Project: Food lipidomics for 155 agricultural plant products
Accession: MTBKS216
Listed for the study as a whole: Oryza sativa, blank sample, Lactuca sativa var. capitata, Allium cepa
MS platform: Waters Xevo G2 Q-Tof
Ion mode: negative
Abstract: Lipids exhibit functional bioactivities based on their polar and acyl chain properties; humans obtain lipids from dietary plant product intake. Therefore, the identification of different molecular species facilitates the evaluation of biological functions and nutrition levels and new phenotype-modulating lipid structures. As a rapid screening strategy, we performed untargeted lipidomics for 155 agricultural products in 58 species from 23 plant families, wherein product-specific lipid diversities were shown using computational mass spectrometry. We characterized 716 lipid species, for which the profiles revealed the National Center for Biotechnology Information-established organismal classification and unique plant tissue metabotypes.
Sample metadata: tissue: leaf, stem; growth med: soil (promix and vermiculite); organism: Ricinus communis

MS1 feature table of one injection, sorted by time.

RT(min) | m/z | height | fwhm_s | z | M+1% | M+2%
2.76 | 854.511 | 2.0e2 | 2 | - | - | -
2.77 | 998.578 | 3.6e2 | 2 | - | - | -
2.77 | 829.489 | 4.3e2 | 4 | - | - | -
2.77 | 897.579 | 4.2e2 | 2 | - | - | -
2.77 | 322.715 | 4.2e2 | 3 | - | - | -
2.77 | 121.040 | 3.8e2 | 3 | - | - | -
2.77 | 257.818 | 3.3e2 | 3 | - | - | -
2.77 | 144.922 | 2.0e2 | 3 | - | - | -
2.78 | 831.490 | 7.1e2 | 3 | 1 | 40 | -
2.78 | 939.538 | 2.7e2 | 4 | - | - | -
2.78 | 931.566 | 2.5e2 | 2 | - | - | -
2.78 | 846.538 | 2.1e2 | 2 | - | - | -
2.78 | 466.300 | 2.2e2 | 3 | - | - | -
2.78 | 836.520 | 2.0e2 | 3 | - | - | -
2.78 | 780.495 | 5.2e2 | 1 | 1 | 49 | -
2.78 | 101.932 | 2.7e2 | 3 | - | - | -
2.78 | 817.514 | 2.2e2 | 3 | - | - | -
2.79 | 831.496 | 7.7e2 | 4 | 1 | 37 | -
2.79 | 930.573 | 6.0e2 | 4 | - | - | -
2.79 | 299.264 | 4.5e2 | 2 | - | - | -
2.80 | 299.255 | 4.7e2 | 3 | - | - | -
2.80 | 645.405 | 3.8e2 | 2 | - | - | -
2.80 | 871.539 | 3.4e2 | 1 | - | - | -
2.80 | 896.558 | 7.6e2 | 2 | - | - | -
2.80 | 322.710 | 3.8e2 | 2 | - | - | -
2.80 | 137.033 | 3.2e2 | 2 | - | - | -
2.80 | 947.564 | 2.4e2 | 1 | - | - | -
2.81 | 635.077 | 2.3e2 | 4 | - | - | -
2.82 | 142.878 | 5.5e2 | 2 | - | - | -
2.82 | 870.536 | 3.5e2 | 2 | - | - | -
2.82 | 941.501 | 3.3e2 | 3 | - | - | -
2.83 | 896.573 | 4.8e2 | 3 | - | - | -
2.83 | 136.050 | 3.4e2 | 1 | - | - | -
2.83 | 857.503 | 2.6e2 | 3 | - | - | -
2.83 | 927.507 | 3.1e2 | 3 | - | - | -
2.83 | 815.514 | 2.5e2 | 2 | - | - | -
2.84 | 782.498 | 3.4e2 | 2 | - | - | -
2.84 | 259.818 | 3.1e2 | 1 | - | - | -
2.84 | 320.718 | 3.1e2 | 2 | - | - | -
2.84 | 836.530 | 3.9e2 | 3 | - | - | -
2.84 | 870.563 | 3.1e2 | 2 | - | - | -
2.85 | 144.885 | 5.0e2 | 3 | - | - | -
2.85 | 850.561 | 3.8e2 | 2 | - | - | -
2.85 | 144.923 | 3.4e2 | 1 | - | - | -
2.85 | 868.502 | 2.2e2 | 3 | - | - | -
2.85 | 905.534 | 4.7e2 | 2 | - | - | -
2.85 | 299.200 | 3.1e2 | 5 | - | - | -
2.85 | 121.040 | 2.7e2 | 1 | - | - | -
2.86 | 261.891 | 3.3e2 | 6 | - | - | -
2.86 | 124.051 | 3.0e2 | 3 | - | - | -
2.86 | 841.469 | 2.7e2 | 2 | - | - | -
2.86 | 107.023 | 2.4e2 | 3 | - | - | -
2.86 | 845.555 | 5.9e2 | 3 | - | - | -
2.86 | 886.537 | 2.5e2 | 2 | - | - | -
2.86 | 805.521 | 2.2e2 | 2 | - | - | -
2.87 | 787.498 | 8.0e2 | 2 | - | - | -
2.87 | 255.818 | 6.7e2 | 2 | - | - | -
2.87 | 320.713 | 4.3e2 | 2 | - | - | -
2.87 | 897.567 | 3.4e2 | 4 | - | - | -
2.87 | 123.058 | 2.1e2 | 2 | - | - | -
2.87 | 257.821 | 4.5e2 | 6 | - | - | -
2.87 | 826.517 | 4.0e2 | 6 | - | - | -
2.87 | 690.433 | 2.4e2 | 2 | - | - | -
2.88 | 199.805 | 5.2e2 | 13 | - | - | -
2.88 | 997.570 | 3.7e2 | 2 | - | - | -
2.88 | 109.042 | 8.8e2 | 4 | - | - | -
2.88 | 898.586 | 2.3e2 | 4 | - | - | -
2.89 | 322.716 | 3.8e2 | 2 | - | - | -
2.89 | 998.555 | 3.4e2 | 2 | - | - | -
2.90 | 142.882 | 4.0e2 | 3 | - | - | -
2.90 | 136.053 | 2.6e2 | 2 | - | - | -
2.90 | 148.051 | 2.5e2 | 2 | - | - | -
2.90 | 969.586 | 2.9e2 | 3 | - | - | -
2.90 | 1015.588 | 2.2e2 | 3 | - | - | -
2.90 | 221.846 | 8.6e2 | 2 | - | - | -
2.90 | 355.154 | 3.0e2 | 3 | - | - | -
2.90 | 931.570 | 2.2e2 | 2 | - | - | -
2.91 | 816.509 | 5.9e2 | 4 | - | - | -
2.91 | 281.244 | 1.9e2 | 3 | - | - | -
2.91 | 320.721 | 5.3e2 | 3 | - | - | -
2.91 | 680.445 | 4.8e2 | 2 | - | - | -
2.91 | 826.504 | 4.7e2 | 1 | - | - | -
2.91 | 792.493 | 2.7e2 | 2 | - | - | -
2.91 | 776.473 | 2.6e2 | 2 | - | - | -
2.91 | 830.506 | 2.0e2 | 2 | - | - | -
2.92 | 817.528 | 2.1e2 | 2 | - | - | -
2.92 | 160.844 | 1.9e2 | 2 | - | - | -
2.92 | 831.495 | 4.6e2 | 6 | - | - | -
2.92 | 255.821 | 4.4e2 | 3 | - | - | -
2.92 | 889.549 | 2.0e2 | 3 | - | - | -
2.93 | 221.842 | 5.9e2 | 2 | - | - | -
2.93 | 888.475 | 2.1e2 | 1 | - | - | -
2.93 | 815.518 | 6.4e2 | 3 | - | - | -
2.94 | 856.542 | 7.4e2 | 1 | - | - | -
2.94 | 109.039 | 6.2e2 | 7 | - | - | -
2.94 | 876.516 | 2.1e2 | 2 | - | - | -
2.94 | 261.889 | 2.1e2 | 3 | - | - | -
2.94 | 101.933 | 3.8e2 | 1 | - | - | -
2.94 | 822.529 | 2.5e2 | 3 | - | - | -
2.95 | 965.494 | 8.6e2 | 3 | 1 | 82 | 33
2.95 | 834.512 | 6.3e2 | 2 | - | - | -
2.96 | 219.849 | 7.3e2 | 2 | - | - | -
2.96 | 850.506 | 8.4e2 | 3 | - | - | -
2.96 | 933.590 | 6.7e2 | 4 | - | - | -
2.96 | 966.502 | 6.6e2 | 3 | - | - | -
2.96 | 891.512 | 4.6e2 | 2 | - | - | -
2.96 | 967.483 | 2.8e2 | 1 | - | - | -
2.96 | 871.521 | 2.4e2 | 4 | - | - | -
2.97 | 828.508 | 5.7e2 | 4 | - | - | -
2.97 | 818.510 | 3.1e2 | 4 | - | - | -
2.97 | 782.508 | 2.9e2 | 2 | - | - | -
2.97 | 182.835 | 2.8e2 | 3 | - | - | -
2.97 | 527.284 | 2.6e2 | 2 | - | - | -
2.97 | 834.501 | 8.1e2 | 2 | - | - | -
2.97 | 864.558 | 3.4e2 | 4 | - | - | -
2.97 | 865.536 | 3.1e2 | 4 | - | - | -
2.97 | 144.878 | 2.5e2 | 3 | - | - | -
2.97 | 162.839 | 2.3e2 | 1 | - | - | -
2.97 | 798.496 | 2.3e2 | 2 | - | - | -
2.97 | 606.407 | 2.0e2 | 5 | - | - | -
2.98 | 828.484 | 5.4e2 | 3 | - | - | -
2.98 | 159.978 | 3.4e2 | 3 | - | - | -
2.98 | 799.483 | 2.1e2 | 2 | - | - | -
2.98 | 257.817 | 3.0e2 | 2 | - | - | -
2.98 | 605.407 | 2.1e2 | 6 | - | - | -
2.99 | 823.482 | 4.2e2 | 5 | - | - | -
2.99 | 195.811 | 8.7e2 | 6 | - | - | -
2.99 | 818.495 | 2.1e2 | 5 | - | - | -
2.99 | 133.040 | 2.0e2 | 3 | - | - | -
3.00 | 847.552 | 4.5e2 | 5 | - | - | -
3.00 | 964.487 | 2.8e2 | 3 | - | - | -
3.01 | 898.567 | 8.8e2 | 6 | - | - | -
3.01 | 942.498 | 5.3e2 | 3 | - | - | -
3.01 | 913.557 | 4.6e2 | 6 | - | - | -
3.01 | 606.407 | 2.0e2 | 5 | - | - | -
3.02 | 833.519 | 7.1e2 | 2 | - | - | -
3.02 | 842.511 | 4.2e2 | 3 | - | - | -
3.02 | 802.520 | 4.0e2 | 3 | - | - | -
3.02 | 191.021 | 2.6e2 | 4 | - | - | -
3.02 | 123.056 | 2.2e2 | 5 | - | - | -
3.02 | 162.836 | 2.2e2 | 2 | - | - | -
3.03 | 221.842 | 6.5e2 | 4 | - | - | -
3.03 | 255.824 | 4.3e2 | 7 | - | - | -
3.03 | 219.951 | 4.1e2 | 3 | - | - | -
3.03 | 900.572 | 2.7e2 | 6 | - | - | -
3.03 | 124.054 | 2.2e2 | 3 | - | - | -
3.05 | 852.584 | 5.6e2 | 6 | - | - | -
3.05 | 991.593 | 4.6e2 | 5 | - | - | -
3.05 | 142.885 | 3.8e2 | 5 | - | - | -
3.05 | 136.048 | 2.7e2 | 4 | - | - | -
3.05 | 160.841 | 2.2e2 | 3 | - | - | -
3.05 | 415.342 | 8.8e2 | 2 | - | - | -
3.05 | 793.505 | 5.5e2 | 2 | - | - | -
3.05 | 148.052 | 2.3e2 | 4 | - | - | -
3.05 | 922.478 | 2.3e2 | 2 | - | - | -
3.05 | 933.578 | 7.5e2 | 2 | - | - | -
3.05 | 899.581 | 6.6e2 | 5 | - | - | -
3.05 | 322.715 | 5.0e2 | 2 | - | - | -
3.05 | 645.412 | 4.3e2 | 3 | - | - | -
3.05 | 134.037 | 3.2e2 | 1 | - | - | -
3.05 | 987.625 | 2.5e2 | 2 | - | - | -
3.05 | 818.527 | 2.4e2 | 2 | - | - | -
3.06 | 320.718 | 3.8e2 | 5 | - | - | -
3.06 | 199.807 | 3.5e2 | 3 | - | - | -
3.06 | 101.934 | 2.7e2 | 8 | - | - | -
3.06 | 809.520 | 2.3e2 | 2 | - | - | -
3.06 | 993.579 | 2.2e2 | 5 | - | - | -
3.06 | 1008.562 | 4.4e2 | 3 | - | - | -
3.06 | 981.553 | 4.2e2 | 3 | - | - | -
3.06 | 932.578 | 4.2e2 | 3 | - | - | -
3.06 | 828.547 | 3.6e2 | 3 | - | - | -
3.07 | 823.465 | 5.3e2 | 2 | - | - | -
3.07 | 927.519 | 3.0e2 | 2 | - | - | -
3.07 | 635.096 | 2.7e2 | 3 | - | - | -
3.07 | 929.581 | 2.5e2 | 4 | - | - | -
3.08 | 975.596 | 4.2e2 | 6 | - | - | -
3.08 | 324.710 | 3.2e2 | 3 | - | - | -
3.08 | 982.555 | 2.6e2 | 3 | - | - | -
3.08 | 930.500 | 2.5e2 | 4 | - | - | -
3.09 | 415.340 | 6.6e2 | 3 | - | - | -
3.09 | 133.015 | 3.0e2 | 4 | - | - | -
3.09 | 728.495 | 2.3e2 | 2 | - | - | -
3.10 | 910.455 | 2.4e2 | 2 | - | - | -
3.10 | 793.536 | 3.7e2 | 3 | - | - | -
3.10 | 905.491 | 3.2e2 | 3 | - | - | -
3.10 | 223.838 | 2.4e2 | 3 | - | - | -
3.11 | 845.525 | 6.6e2 | 4 | - | - | -
3.11 | 808.521 | 6.0e2 | 4 | - | - | -
3.11 | 199.805 | 5.1e2 | 6 | - | - | -
3.11 | 792.519 | 4.5e2 | 3 | - | - | -
3.11 | 320.729 | 2.4e2 | 3 | - | - | -
3.11 | 415.345 | 8.5e2 | 4 | - | - | -
3.11 | 832.546 | 3.7e2 | 3 | - | - | -
3.11 | 852.578 | 2.8e2 | 4 | - | - | -
3.11 | 136.053 | 2.8e2 | 5 | - | - | -
3.11 | 909.580 | 6.9e2 | 7 | - | - | -
3.11 | 859.558 | 6.9e2 | 6 | - | - | -
3.11 | 758.502 | 4.9e2 | 4 | 1 | 38 | -
3.11 | 671.464 | 1.9e2 | 4 | - | - | -
3.12 | 875.594 | 8.1e2 | 2 | - | - | -
